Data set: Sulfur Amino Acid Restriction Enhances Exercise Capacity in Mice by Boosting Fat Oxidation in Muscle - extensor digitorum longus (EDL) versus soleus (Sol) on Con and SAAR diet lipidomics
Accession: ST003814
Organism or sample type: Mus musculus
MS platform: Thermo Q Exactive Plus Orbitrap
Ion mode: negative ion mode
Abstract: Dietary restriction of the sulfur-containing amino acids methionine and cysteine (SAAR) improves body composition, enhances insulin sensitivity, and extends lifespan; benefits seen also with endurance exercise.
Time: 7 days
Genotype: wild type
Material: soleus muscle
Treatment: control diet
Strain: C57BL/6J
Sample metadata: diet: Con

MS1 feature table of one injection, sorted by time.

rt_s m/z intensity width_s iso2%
654 521.457 2.8e5 27 -
654 757.610 2.7e5 27 -
654 699.603 2.6e5 20 -
654 488.244 1.5e5 13 -
654 243.937 1.2e5 8 -
654 710.266 1.1e5 24 -
654 708.249 1.1e5 10 -
654 259.256 1.1e5 10 -
654 353.200 1.1e5 14 -
654 217.896 1.0e5 7 -
655 221.852 8.6e5 10 -
655 697.461 6.0e5 10 -
655 488.151 4.9e5 11 77
655 388.285 4.7e5 10 -
655 893.679 4.4e5 8 -
655 501.242 3.8e5 14 -
655 775.619 3.4e5 8 -
655 478.082 3.3e5 11 -
655 991.578 3.1e5 7 -
655 481.426 2.9e5 11 -
655 236.105 2.5e5 35 -
655 751.576 2.4e5 14 -
655 429.112 2.4e5 7 -
655 627.414 2.1e5 8 -
655 255.886 2.1e5 10 -
655 492.145 1.2e5 8 -
655 625.413 1.1e5 8 -
657 476.085 6.5e5 11 -
657 811.677 4.7e5 11 -
657 255.623 4.5e5 13 -
657 309.174 4.1e5 7 -
657 685.396 3.9e5 21 -
657 411.348 3.6e5 7 -
657 429.194 3.4e5 11 -
657 432.114 3.2e5 8 -
657 431.195 2.8e5 7 -
657 573.489 2.7e5 4 -
657 254.583 2.3e5 10 -
657 708.414 1.9e5 10 -
657 381.105 1.5e5 6 -
